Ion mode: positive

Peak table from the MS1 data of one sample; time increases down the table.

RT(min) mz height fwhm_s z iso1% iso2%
16.48 616.457 8.0e1 6 - - -
16.48 367.308 6.7e1 13 - - -
16.48 624.640 6.2e1 4 - - -
16.48 595.601 6.0e1 9 - - -
16.48 471.359 5.5e1 5 - - -
16.48 392.305 5.2e1 6 - - -
16.48 704.698 3.7e1 4 - - -
16.48 810.538 3.7e1 4 - - -
16.49 551.518 1.2e2 5 - - -
16.49 615.507 1.0e2 7 - - -
16.49 436.383 1.0e2 40 - - -
16.49 519.459 9.3e1 30 - - -
16.49 467.424 8.7e1 6 - - -
16.49 646.614 8.4e1 9 - - -
16.49 660.511 6.7e1 5 - - -
16.49 662.657 6.6e1 7 - - -
16.49 644.608 5.9e1 7 - - -
16.49 660.648 5.9e1 9 - - -
16.49 539.533 5.8e1 10 - - -
16.49 655.545 5.7e1 6 - - -
16.49 795.576 5.4e1 5 - - -
16.49 141.961 4.9e1 8 - - -
16.49 597.621 3.9e1 5 - - -
16.50 537.506 1.1e2 8 - - -
16.50 489.406 9.3e1 6 - - -
16.50 493.434 9.2e1 4 - - -
16.50 492.437 7.8e1 5 - - -
16.50 377.300 7.5e1 4 - - -
16.50 504.433 7.2e1 3 - - -
16.50 676.666 6.6e1 10 - - -
16.50 630.471 5.0e1 4 - - -
16.50 664.673 5.0e1 3 - - -
16.50 803.623 4.9e1 4 - - -
16.50 395.340 4.7e1 6 - - -
16.50 458.368 4.1e1 12 - - -
16.50 384.361 3.9e1 7 - - -
16.51 563.508 1.0e2 9 - - -
16.51 499.396 7.8e1 7 - - -
16.51 518.456 7.0e1 5 - - -
16.51 217.107 6.0e1 15 - - -
16.51 759.587 4.7e1 6 - - -
16.51 336.297 4.7e1 6 - - -
16.51 365.286 4.2e1 10 - - -
16.51 142.098 3.2e1 13 - - -
16.51 554.555 1.2e2 10 1 37 -
16.51 146.982 7.8e1 88 - - -
16.51 610.620 6.9e1 3 - - -
16.51 539.439 5.6e1 4 - - -
16.51 382.340 4.9e1 10 - - -
16.51 352.295 4.5e1 5 - - -
16.51 503.352 4.1e1 3 - - -
16.52 521.472 9.4e1 6 - - -
16.52 477.406 9.1e1 7 - - -
16.52 509.473 7.9e1 4 - - -
16.52 715.573 6.5e1 5 - - -
16.52 747.576 6.1e1 25 - - -
16.52 512.522 6.0e1 10 - - -
16.52 354.293 5.6e1 3 - - -
16.52 678.691 4.2e1 7 - - -
16.52 385.295 4.0e1 4 - - -
16.52 353.293 3.4e1 5 - - -
16.53 335.279 1.1e2 75 - - -
16.53 647.553 9.5e1 4 - - -
16.53 585.489 9.4e1 14 - - -
16.53 714.581 9.3e1 13 - - -
16.53 558.481 9.1e1 12 - - -
16.53 758.596 8.8e1 6 1 51 -
16.53 503.434 7.1e1 7 - - -
16.53 747.565 6.8e1 5 - - -
16.53 591.565 6.4e1 4 - - -
16.53 671.567 5.9e1 5 - - -
16.53 393.323 5.4e1 4 - - -
16.53 751.514 5.3e1 14 - - -
16.53 398.370 4.9e1 5 - - -
16.53 291.256 4.3e1 2 - - -
16.53 727.613 4.1e1 5 - - -
16.53 766.510 3.7e1 4 - - -
16.54 449.381 9.9e1 4 - - -
16.54 574.523 9.6e1 3 - - -
16.54 581.579 7.1e1 6 - - -
16.54 672.530 6.9e1 8 - - -
16.54 721.489 5.2e1 4 - - -
16.54 686.665 3.3e1 5 - - -
16.55 636.631 9.5e1 9 - - -
16.55 603.530 9.2e1 5 - - -
16.55 561.497 9.0e1 5 - - -
16.55 380.322 8.0e1 4 - - -
16.55 499.405 7.2e1 3 - - -
16.55 476.413 7.1e1 9 - - -
16.55 420.352 4.7e1 4 - - -
16.55 555.577 3.7e1 3 - - -
16.56 455.381 1.1e2 4 - - -
16.56 492.444 1.0e2 3 - - -
16.56 532.478 9.7e1 4 - - -
16.56 443.338 9.0e1 8 - - -
16.56 555.455 7.8e1 19 - - -
16.56 607.588 7.7e1 6 - - -
16.56 671.547 7.7e1 6 - - -
16.56 596.607 7.4e1 8 - - -
16.56 421.353 6.7e1 18 - - -
16.56 481.445 6.4e1 3 - - -
16.56 393.317 6.0e1 4 - - -
16.56 457.361 5.5e1 6 - - -
16.56 677.480 5.4e1 4 - - -
16.57 459.355 9.4e1 12 - - -
16.57 684.583 8.8e1 10 - - -
16.57 616.567 8.5e1 4 - - -
16.57 496.481 8.2e1 6 - - -
16.57 567.557 6.7e1 3 - - -
16.57 490.425 6.2e1 7 - - -
16.57 692.708 4.6e1 3 - - -
16.57 711.597 3.9e1 3 - - -
16.57 634.465 3.3e1 4 - - -
16.57 670.558 1.1e2 7 - - -
16.57 513.420 9.7e1 21 - - -
16.57 584.490 8.9e1 7 - - -
16.57 491.424 8.8e1 6 - - -
16.57 505.441 8.2e1 10 - - -
16.57 425.374 7.9e1 14 - - -
16.57 462.398 7.8e1 37 - - -
16.57 790.591 5.4e1 10 1 75 -
16.57 689.529 5.0e1 10 - - -
16.57 633.619 4.3e1 5 - - -
16.57 541.557 3.3e1 6 - - -
16.58 524.505 1.2e2 3 - - -
16.58 608.605 1.2e2 6 - - -
16.58 594.595 1.1e2 10 - - -
16.58 735.460 1.1e2 4 - - -
16.58 423.354 1.0e2 21 - - -
16.58 616.474 9.3e1 6 - - -
16.58 575.437 9.0e1 2 - - -
16.58 671.557 8.9e1 4 - - -
16.58 650.637 7.4e1 4 - - -
16.58 392.313 7.0e1 6 - - -
16.58 411.362 6.8e1 5 - - -
16.58 367.302 6.0e1 7 - - -
16.58 653.542 5.6e1 5 - - -
16.58 355.293 5.1e1 24 - - -
16.58 336.290 5.0e1 4 - - -
16.58 688.657 4.5e1 6 - - -
16.58 757.442 4.0e1 3 - - -
16.59 622.603 1.0e2 5 - - -
16.59 453.407 8.7e1 18 - - -
16.59 463.401 8.1e1 5 - - -
16.59 698.598 8.1e1 10 - - -
16.59 501.402 7.5e1 13 - - -
16.59 553.544 7.4e1 14 - - -
16.59 660.501 6.0e1 5 - - -
16.59 434.375 5.7e1 2 - - -
16.59 682.590 4.8e1 2 - - -
16.60 620.592 1.1e2 5 - - -
16.60 634.624 1.0e2 17 - - -
16.60 517.439 8.0e1 6 - - -
16.60 515.421 7.9e1 14 - - -
16.60 502.419 6.8e1 4 - - -
16.60 541.440 6.0e1 5 - - -
16.60 381.325 5.4e1 8 - - -
16.60 707.496 5.0e1 4 - - -
16.60 395.335 4.0e1 3 - - -
16.60 322.295 3.4e1 5 - - -
16.61 523.478 1.1e2 5 - - -
16.61 435.366 9.9e1 10 - - -
16.61 499.398 8.2e1 5 - - -
16.61 541.448 8.1e1 9 - - -
16.61 630.586 7.8e1 8 - - -
16.61 532.467 7.8e1 3 - - -
16.61 705.524 7.6e1 11 - - -
16.61 641.539 7.4e1 4 - - -
16.61 728.611 7.1e1 7 - - -
16.61 554.452 6.3e1 5 - - -
16.61 662.490 6.1e1 8 - - -
16.61 403.299 6.1e1 5 - - -
16.61 695.562 4.5e1 7 - - -
16.61 352.306 3.9e1 7 - - -
16.61 195.121 3.2e1 7 - - -
16.62 702.547 1.2e2 15 - - -
16.62 504.444 7.0e1 5 - - -
16.62 393.321 6.9e1 2 - - -
16.62 649.561 6.7e1 4 - - -
16.62 678.678 5.4e1 8 - - -
16.62 434.367 5.2e1 6 - - -
16.62 732.564 5.0e1 7 - - -
16.62 672.643 4.9e1 10 - - -
16.62 398.361 4.7e1 6 - - -
16.62 336.298 4.3e1 6 - - -
16.62 424.373 1.2e2 12 - - -
16.62 744.595 1.1e2 9 - - -
16.62 602.554 9.4e1 8 - - -
16.62 493.444 9.2e1 5 - - -
16.62 714.575 8.6e1 15 - - -
16.62 583.486 8.4e1 5 - - -
16.62 596.500 6.9e1 5 - - -
16.62 595.495 6.2e1 6 - - -
16.63 582.491 1.1e2 3 - - -
16.63 557.458 1.0e2 14 - - -
16.63 437.380 9.6e1 6 - - -
16.63 554.555 9.4e1 5 - - -
16.63 645.556 8.4e1 4 - - -
16.63 546.490 8.2e1 3 - - -
16.63 422.365 7.5e1 4 - - -
16.63 597.509 6.7e1 4 - - -
16.63 686.557 5.9e1 9 - - -
16.64 217.104 6.2e1 9 - - -
16.64 585.504 6.0e1 5 - - -
16.64 146.984 6.0e1 5 - - -
16.64 609.610 5.5e1 6 - - -
16.64 789.612 5.2e1 4 - - -
16.64 444.349 4.2e1 5 - - -
16.65 545.455 1.0e2 4 - - -
16.65 607.547 9.9e1 3 - - -
16.65 451.394 9.3e1 11 - - -
16.65 464.412 9.1e1 18 - - -
16.65 583.497 7.4e1 12 - - -
16.65 448.383 7.4e1 4 - - -
16.65 699.591 7.4e1 10 - - -
16.65 787.292 4.9e1 3 - - -
16.65 407.343 4.6e1 5 - - -
16.65 802.616 3.2e1 4 - - -
16.66 507.451 1.0e2 8 - - -
16.66 632.609 9.3e1 5 - - -
16.66 603.530 9.2e1 3 - - -
16.66 495.454 8.8e1 6 - - -
16.66 646.623 8.5e1 6 - - -
16.66 629.533 7.9e1 3 - - -
16.66 532.480 7.8e1 7 - - -
16.66 419.358 7.1e1 5 - - -
16.66 676.675 5.8e1 6 - - -
16.66 593.587 5.2e1 4 - - -
16.66 420.359 5.2e1 16 - - -
16.66 412.382 4.9e1 4 - - -
16.66 668.599 3.9e1 5 - - -
16.67 512.415 1.1e2 7 - - -
16.67 523.484 1.0e2 4 - - -
16.67 543.440 9.3e1 11 - - -
16.67 377.306 7.0e1 6 - - -
16.67 512.511 6.6e1 5 - - -
16.67 533.370 6.4e1 11 - - -
16.67 611.508 6.2e1 5 - - -
16.67 354.294 5.7e1 9 - - -
16.67 382.334 4.2e1 3 - - -
16.68 522.494 1.2e2 17 - - -
16.68 450.401 1.1e2 12 - - -
16.68 596.599 8.7e1 2 - - -
16.68 539.519 8.6e1 5 - - -
16.68 646.610 8.3e1 9 - - -
16.68 516.442 6.5e1 6 - - -
16.68 652.659 6.0e1 9 - - -
16.68 426.396 5.6e1 8 - - -
16.68 728.595 5.5e1 3 1 74 -
16.68 402.291 4.8e1 4 - - -
16.68 706.528 4.3e1 6 - - -
16.68 103.957 3.4e1 15 - - -
16.68 531.430 1.2e2 10 - - -
16.68 537.499 1.0e2 4 - - -
16.68 561.496 9.4e1 6 - - -
16.68 622.623 8.2e1 4 - - -
16.68 397.338 8.0e1 11 - - -
16.68 381.320 6.9e1 19 - - -
16.68 716.577 6.7e1 5 - - -
16.68 798.600 6.4e1 3 - - -
16.68 707.499 5.1e1 6 - - -
16.68 688.670 4.3e1 7 - - -
16.69 261.148 1.0e2 4 - - -
16.69 463.395 9.7e1 8 - - -
16.69 465.408 9.3e1 12 - - -
16.69 473.370 8.8e1 26 - - -
16.69 477.412 8.0e1 8 - - -
16.69 644.606 5.7e1 7 - - -
16.69 581.586 5.3e1 4 - - -
16.69 633.457 4.5e1 4 - - -
16.69 635.430 4.4e1 3 - - -
16.69 583.599 4.2e1 4 - - -
16.69 359.239 3.8e1 3 - - -
16.69 113.133 3.6e1 3 - - -
16.69 182.189 3.2e1 4 - - -
16.70 533.475 8.0e1 4 - - -
16.70 662.645 8.0e1 5 - - -
16.70 567.559 7.3e1 3 - - -
16.70 511.491 7.1e1 3 - - -
16.70 655.548 6.9e1 9 - - -
16.70 407.336 6.1e1 14 - - -
16.71 415.295 1.1e2 10 - - -
16.71 464.406 9.1e1 9 - - -
16.71 610.623 6.8e1 3 - - -
16.71 474.392 5.9e1 8 - - -
16.71 291.252 4.9e1 9 - - -
16.71 349.292 3.7e1 12 - - -
16.72 539.528 9.1e1 4 - - -
16.72 788.600 5.7e1 3 - - -
16.72 630.477 5.6e1 3 - - -
16.72 730.583 4.6e1 5 - - -
16.73 562.528 1.1e2 4 - - -
16.73 783.584 9.1e1 4 - - -
16.73 372.321 8.6e1 4 - - -
16.73 582.593 8.5e1 13 - - -
16.73 688.528 5.9e1 4 - - -
16.73 636.627 9.6e1 7 - - -
16.73 515.428 8.0e1 8 - - -
16.73 579.564 7.1e1 4 - - -
16.73 715.577 4.9e1 5 - - -
16.73 926.279 4.3e1 8 - - -
16.74 487.373 9.9e1 8 - - -
16.74 452.409 8.9e1 8 - - -
16.74 380.325 8.9e1 15 - - -
16.74 597.515 7.5e1 3 - - -
16.74 439.392 6.9e1 7 - - -
16.74 605.578 6.5e1 8 - - -
16.74 395.332 5.7e1 6 - - -
16.74 745.590 4.7e1 6 - - -
16.74 686.664 3.8e1 5 - - -
16.75 622.614 1.1e2 7 - - -
16.75 477.405 1.0e2 3 - - -
16.75 543.449 9.2e1 6 - - -
16.75 559.473 7.3e1 5 - - -
16.75 540.547 7.1e1 7 - - -
16.75 624.634 6.8e1 4 - - -
16.75 751.532 6.6e1 8 - - -
16.75 676.650 6.2e1 4 - - -
16.75 924.273 5.2e1 10 - - -
16.75 215.125 4.2e1 32 - - -
16.75 926.259 4.2e1 5 - - -
16.75 834.247 3.2e1 4 - - -
16.76 580.580 1.2e2 7 - - -
16.76 620.606 1.1e2 4 - - -
16.76 589.517 1.1e2 5 - - -
16.76 459.350 1.1e2 10 - - -
16.76 493.437 9.8e1 9 - - -
16.76 408.361 9.0e1 23 - - -
16.76 461.380 8.9e1 21 - - -
16.76 616.577 8.6e1 7 1 53 -
16.76 523.495 8.6e1 14 - - -
16.76 492.445 8.0e1 4 - - -
16.76 678.688 5.8e1 9 - - -
16.76 498.499 5.1e1 9 - - -
16.76 405.321 4.7e1 4 - - -
16.76 717.571 4.3e1 9 - - -
16.76 470.464 3.8e1 3 - - -
16.77 621.567 1.1e2 5 - - -
16.77 509.470 8.8e1 11 - - -
16.77 437.374 8.5e1 5 - - -
16.77 533.469 8.4e1 14 - - -
16.77 478.422 8.3e1 3 - - -
16.77 507.467 8.2e1 5 - - -
16.77 712.617 6.8e1 3 - - -
16.77 502.418 6.2e1 10 - - -
16.77 403.299 6.1e1 4 - - -
16.77 582.483 5.8e1 7 - - -
16.77 653.560 5.0e1 3 - - -
16.77 417.302 4.6e1 5 - - -
16.77 654.221 4.2e1 5 - - -
16.77 195.122 3.8e1 4 - - -
16.77 677.475 3.6e1 6 - - -
16.77 764.557 3.3e1 4 - - -
16.77 358.263 3.2e1 6 - - -
16.78 510.494 1.1e2 4 - - -
16.78 491.422 1.1e2 22 - - -
16.78 499.405 9.8e1 13 - - -
16.78 648.642 9.3e1 7 - - -
16.78 934.652 8.8e1 4 - - -
16.78 532.476 8.1e1 3 - - -
16.78 448.387 7.0e1 4 - - -
16.78 749.553 6.3e1 6 - - -
16.78 643.530 6.1e1 5 - - -
16.78 669.564 5.8e1 4 - - -
16.78 772.612 4.5e1 4 - - -
16.78 352.303 4.4e1 13 - - -
16.78 789.622 4.2e1 9 - - -
16.78 832.631 3.8e1 7 - - -
16.78 458.361 3.6e1 4 - - -
16.79 582.583 9.5e1 3 - - -
16.79 684.581 8.5e1 6 - - -
16.79 421.347 5.3e1 6 - - -
16.79 716.546 4.7e1 6 - - -
16.79 760.579 4.1e1 7 - - -
16.79 102.092 3.9e1 3 - - -
16.79 786.611 3.6e1 4 - - -
16.79 603.534 1.0e2 5 - - -
16.79 602.552 9.8e1 4 - - -
16.79 585.498 7.9e1 4 - - -
16.79 646.623 7.7e1 4 - - -
16.79 439.396 6.6e1 4 - - -
16.79 627.207 5.8e1 6 - - -
16.80 530.445 8.7e1 3 - - -
16.80 464.413 8.7e1 13 - - -
16.80 459.358 8.6e1 5 - - -
16.80 598.531 8.3e1 4 - - -
16.80 512.520 5.2e1 8 - - -
16.80 146.980 4.9e1 9 - - -
16.80 667.552 4.3e1 3 - - -
16.80 370.332 3.7e1 4 - - -
16.81 505.436 9.6e1 8 - - -
16.81 503.425 9.3e1 15 - - -
16.81 616.470 8.6e1 9 - - -
16.81 555.456 8.1e1 5 - - -
16.81 703.555 7.5e1 16 - - -
16.81 500.405 5.1e1 14 - - -
16.81 412.378 4.6e1 6 - - -
16.81 790.601 4.5e1 7 - - -
16.81 706.704 3.8e1 3 - - -
16.82 515.421 8.3e1 12 - - -
